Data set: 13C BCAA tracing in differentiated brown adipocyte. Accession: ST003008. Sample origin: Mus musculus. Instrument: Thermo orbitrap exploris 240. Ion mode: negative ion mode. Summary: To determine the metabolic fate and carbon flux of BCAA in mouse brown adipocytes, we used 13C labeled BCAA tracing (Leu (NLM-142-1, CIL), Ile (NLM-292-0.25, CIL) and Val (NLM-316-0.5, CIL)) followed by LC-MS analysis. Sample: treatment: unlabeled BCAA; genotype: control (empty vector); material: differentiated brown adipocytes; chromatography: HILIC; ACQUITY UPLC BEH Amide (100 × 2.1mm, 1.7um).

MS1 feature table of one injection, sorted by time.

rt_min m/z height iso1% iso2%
2.08 285.011 4.1e5 - -
2.08 215.093 2.9e5 - -
2.08 226.043 2.2e5 - -
2.08 248.000 2.0e5 - -
2.08 114.936 1.8e5 - -
2.08 98.025 1.6e5 - -
2.08 179.033 1.6e5 - -
2.08 149.025 1.4e5 - -
2.08 327.130 1.2e5 - -
2.08 330.956 1.1e5 - -
2.08 136.991 1.1e5 - -
2.08 179.071 9.0e4 - -
2.08 311.044 8.7e4 - -
2.08 556.857 8.0e4 - -
2.10 211.028 1.1e6 8 -
2.10 202.074 6.0e5 - -
2.10 129.014 3.6e5 - -
2.10 292.977 2.7e5 - -
2.10 197.057 2.1e5 - -
2.10 208.083 2.1e5 - -
2.10 150.023 1.6e5 - -
2.10 314.983 1.6e5 - -
2.10 187.098 1.2e5 - -
2.10 112.999 1.2e5 - -
2.10 133.996 1.1e5 - -
2.10 74.025 9.5e4 - -
2.10 158.977 8.8e4 - -
2.10 194.940 8.3e4 - -
2.10 116.072 8.0e4 - -
2.10 160.975 8.0e4 - -
2.11 137.046 3.2e5 - -
2.11 117.019 3.0e5 - -
2.11 85.029 2.9e5 - -
2.11 260.000 2.5e5 - -
2.11 307.047 1.7e5 - -
2.11 88.040 1.7e5 - -
2.11 233.010 1.6e5 - -
2.11 161.046 1.6e5 - -
2.11 126.020 1.2e5 - -
2.11 370.954 1.1e5 - -
2.11 147.030 1.0e5 - -
2.11 352.938 9.9e4 - -
2.11 295.140 9.9e4 - -
2.11 496.890 8.8e4 - -
2.11 114.028 8.7e4 - -
2.11 178.044 8.4e4 - -
2.13 72.993 5.7e5 - -
2.13 227.202 3.9e5 - -
2.13 347.280 3.8e5 22 -
2.13 178.051 2.7e5 - -
2.13 270.935 2.0e5 - -
2.13 191.080 1.4e5 - -
2.13 308.135 1.4e5 - -
2.13 234.098 1.3e5 - -
2.13 156.001 1.3e5 - -
2.13 207.005 1.2e5 - -
2.13 196.025 1.1e5 - -
2.13 126.031 1.1e5 - -
2.13 111.031 8.5e4 - -
2.13 130.087 8.4e4 - -
2.14 99.009 8.7e5 - -
2.14 414.887 3.0e5 22 -
2.14 281.249 2.2e5 - -
2.14 412.905 1.7e5 - -
2.14 355.088 1.5e5 - -
2.14 237.007 1.0e5 - -
2.14 195.041 9.7e4 - -
2.14 117.056 9.5e4 - -
2.14 167.035 9.5e4 - -
2.14 108.013 8.5e4 - -
2.14 211.977 8.4e4 - -
2.14 345.091 8.1e4 - -
2.14 116.935 7.9e4 - -
2.16 107.050 4.4e5 - -
2.16 336.964 2.7e5 - -
2.16 330.902 2.4e5 - -
2.16 103.004 2.4e5 - -
2.16 231.087 2.0e5 - -
2.16 112.015 1.5e5 - -
2.16 292.192 1.2e5 - -
2.16 163.061 1.1e5 - -
2.17 449.150 6.5e5 - -
2.17 253.021 3.5e5 - -
2.17 365.117 2.5e5 23 -
2.17 315.927 2.0e5 - -
2.17 103.040 1.9e5 - -
2.17 171.139 1.8e5 - -
2.17 212.971 1.5e5 - -
2.17 145.087 1.4e5 - -
2.17 106.042 1.4e5 - -
2.19 157.123 4.0e5 - -
2.19 199.171 2.3e5 - -
2.19 121.032 2.1e5 - -
2.19 238.093 1.8e5 - -
2.19 305.045 1.6e5 - -
2.19 185.118 1.6e5 - -
2.19 293.946 1.3e5 - -
2.19 316.982 1.3e5 - -
2.19 383.022 1.0e5 - -
2.19 269.249 1.0e5 - -
